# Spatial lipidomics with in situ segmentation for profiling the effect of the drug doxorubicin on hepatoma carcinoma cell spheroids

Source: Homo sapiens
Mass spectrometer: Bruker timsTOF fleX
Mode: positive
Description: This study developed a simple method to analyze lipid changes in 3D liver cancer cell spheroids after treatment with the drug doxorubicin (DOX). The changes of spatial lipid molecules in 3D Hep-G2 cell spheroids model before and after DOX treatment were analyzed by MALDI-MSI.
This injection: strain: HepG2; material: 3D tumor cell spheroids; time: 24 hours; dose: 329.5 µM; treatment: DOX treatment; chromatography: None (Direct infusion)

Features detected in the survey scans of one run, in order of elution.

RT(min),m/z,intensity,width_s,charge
2.79,395.111,7.5e3,1,1
2.79,203.049,4.7e3,0,-
2.80,457.014,6.0e3,0,1
2.80,760.575,9.3e3,1,1
2.80,732.544,7.9e3,2,1
2.80,786.590,5.8e3,1,1
2.80,758.559,5.2e3,1,1
2.80,433.233,4.1e3,1,1
2.81,782.557,3.8e3,2,1
2.82,361.967,8.4e3,1,-
2.82,395.111,1.0e4,1,1
2.82,527.151,5.5e3,1,1
2.82,261.084,5.3e3,1,1
2.82,283.066,4.6e3,1,1
2.82,203.049,3.8e3,1,-
2.82,239.102,4.7e3,2,-
2.85,527.152,3.9e3,1,1
2.86,760.575,5.8e3,1,-
2.86,732.544,5.9e3,1,-
2.86,361.967,4.8e3,1,-
2.86,758.560,4.0e3,1,-
2.86,786.590,3.9e3,1,1
2.86,184.070,9.3e3,1,-
2.87,495.708,1.3e4,0,-
2.87,360.701,5.3e3,0,-
2.87,457.013,5.2e3,0,1
2.87,246.806,5.1e3,0,-
2.87,364.810,4.0e3,0,-
2.87,494.715,3.9e3,0,-
2.87,273.035,1.7e4,1,1
2.88,239.102,4.2e3,1,-
2.89,760.575,7.8e3,1,1
2.89,732.544,6.7e3,1,-
2.89,786.591,5.2e3,1,-
2.89,782.557,3.9e3,1,1
2.89,184.070,1.5e4,0,-
2.89,758.559,4.7e3,2,1
2.90,273.036,1.8e4,0,-
2.90,361.967,5.2e3,2,1
2.90,367.105,5.3e3,1,-
2.90,261.084,4.8e3,1,1
2.91,395.111,7.9e3,0,-
2.91,527.151,5.0e3,0,-
2.93,527.152,5.2e3,1,1
2.94,184.070,1.6e4,1,1
2.94,760.575,9.0e3,1,1
2.94,732.544,8.3e3,1,1
2.94,786.590,5.5e3,1,1
2.94,758.560,5.2e3,1,1
2.95,273.035,1.7e4,1,1
2.95,361.967,6.8e3,1,1
2.95,433.233,4.1e3,1,1
2.95,382.820,5.5e3,0,-
2.95,496.715,4.3e3,0,-
2.95,381.813,3.7e3,0,-
2.96,239.102,5.5e3,1,1
2.96,261.084,5.3e3,1,1
2.97,361.967,5.3e3,1,1
2.98,395.111,6.8e3,1,-
2.98,527.151,5.0e3,1,-
2.98,732.544,6.3e3,1,1
2.98,786.591,5.4e3,1,1
2.98,758.559,4.6e3,1,1
2.99,760.575,8.0e3,2,1
3.00,203.049,3.9e3,1,-
3.01,395.111,6.1e3,1,1
3.01,273.035,1.2e4,1,1
3.02,527.151,5.5e3,1,1
3.03,760.575,9.5e3,0,1
3.03,732.544,8.1e3,0,1
3.03,361.967,7.3e3,1,1
3.03,786.590,5.2e3,1,1
3.03,758.559,4.7e3,0,1
3.03,381.813,1.8e4,0,-
3.03,495.708,1.2e4,1,-
3.03,360.701,4.0e3,0,-
3.03,457.013,4.2e3,0,1
3.04,364.810,4.0e3,1,1
3.04,395.111,8.7e3,2,-
3.04,365.125,5.6e3,0,-
3.04,283.066,3.8e3,1,-
3.04,203.049,3.8e3,1,-
3.05,239.102,4.2e3,1,1
3.07,273.035,1.9e4,1,1
3.07,361.967,5.8e3,1,1
3.07,732.544,7.4e3,1,1
3.07,760.575,9.8e3,1,1
3.07,786.590,5.8e3,1,1
3.07,758.559,5.1e3,1,1
3.08,395.111,6.7e3,1,1
3.08,367.106,6.0e3,1,1
3.08,261.084,3.8e3,1,1
3.08,283.066,4.4e3,2,-
3.10,357.973,3.9e3,1,1
3.10,527.152,4.9e3,2,-
3.11,357.973,4.8e3,1,1
3.11,247.085,4.1e3,1,-
3.12,760.575,1.1e4,1,1
3.12,732.544,1.1e4,1,1
3.12,361.967,1.0e4,1,1
3.12,786.590,7.6e3,1,1
3.12,758.560,7.4e3,1,1
3.12,433.233,5.5e3,1,1
3.12,344.965,4.3e3,1,1
3.12,245.041,4.3e3,1,-
3.12,333.014,3.7e3,0,-
3.12,381.813,1.3e4,1,-
3.12,457.013,4.1e3,0,-
3.14,273.035,1.8e4,1,1
3.14,247.085,3.8e3,1,-
3.14,758.560,5.1e3,1,-
3.15,261.084,4.6e3,2,1
3.15,239.102,4.9e3,1,1
3.16,273.035,2.1e4,0,1
3.16,760.575,1.0e4,1,1
3.16,732.544,9.1e3,1,1
3.16,786.591,6.2e3,1,1
3.16,758.560,6.0e3,1,1
3.16,361.967,4.8e3,1,-
3.16,433.233,4.0e3,1,1
3.18,273.035,6.1e3,0,-
3.18,527.151,9.6e3,1,-
3.18,501.115,6.6e3,1,1
3.18,283.066,5.4e3,1,1
3.18,203.049,5.0e3,1,-
3.19,395.111,9.4e3,1,-
3.19,381.074,4.4e3,1,-
3.21,184.070,1.9e4,1,1
3.21,361.967,1.4e4,1,1
3.21,433.233,1.1e4,0,1
3.21,760.575,9.4e3,1,1
3.21,732.544,7.9e3,1,1
3.21,786.590,6.3e3,1,1
3.21,758.559,5.9e3,1,1
3.21,344.965,4.8e3,1,1
3.21,357.973,3.9e3,1,-
3.21,247.084,3.7e3,1,-
3.23,786.591,5.1e3,1,1
3.25,184.070,1.1e4,2,-
3.25,760.574,8.5e3,1,1
3.25,732.544,7.5e3,1,1
3.25,758.559,5.6e3,1,1
3.26,273.035,1.7e4,0,1
3.27,283.066,6.4e3,0,1
3.27,395.111,1.1e4,2,1
3.27,261.084,6.7e3,1,1
3.27,527.151,6.5e3,1,1
3.27,381.074,4.1e3,2,1
3.27,203.049,3.9e3,1,1
3.27,501.114,5.2e3,1,1
3.30,760.574,1.3e4,1,1
3.30,732.544,1.1e4,1,1
3.30,786.590,7.8e3,1,1
3.30,758.559,7.2e3,1,1
3.30,361.967,1.3e4,1,1
3.30,433.233,7.0e3,1,1
3.30,344.965,5.6e3,1,1
3.30,347.003,4.6e3,0,1
3.31,457.014,5.2e3,0,-
3.31,501.115,4.8e3,0,1
3.31,357.973,5.8e3,0,1
3.31,247.085,4.7e3,0,1
3.32,395.110,8.3e3,1,1
3.33,184.070,1.1e4,1,1
3.34,261.084,4.7e3,1,-
3.34,760.574,8.5e3,1,1
3.34,732.544,7.3e3,1,1
3.34,786.590,5.8e3,1,1
3.34,758.559,5.2e3,1,1
3.36,395.111,7.9e3,0,-
3.36,283.066,5.3e3,0,-
3.36,527.151,5.1e3,0,1
3.37,395.111,7.7e3,1,1
3.37,261.084,4.1e3,1,-
3.37,273.035,9.5e3,1,1
3.38,273.035,2.0e4,0,1
3.38,184.070,1.1e4,0,-
3.38,732.544,5.7e3,0,-
3.38,361.967,5.4e3,0,1
3.38,760.574,5.3e3,0,1
3.38,527.151,4.6e3,1,-
3.38,758.559,3.8e3,0,1
3.38,357.973,3.8e3,0,1
3.39,395.110,7.4e3,1,-
3.39,381.074,4.5e3,1,-
3.39,247.084,4.7e3,1,1
3.40,357.972,4.5e3,1,1
3.40,760.574,9.5e3,1,1
3.40,732.544,9.4e3,1,1
3.40,786.590,6.1e3,1,1
3.40,361.967,1.3e4,1,1
3.40,758.559,6.7e3,1,1
3.40,433.233,5.6e3,1,1
3.40,344.964,5.5e3,1,1
3.40,274.270,3.7e3,1,1
3.40,245.041,4.4e3,1,-
3.41,348.065,4.9e3,0,-
3.41,457.013,3.9e3,0,-
3.41,381.074,4.1e3,1,1
3.41,395.111,8.8e3,1,1
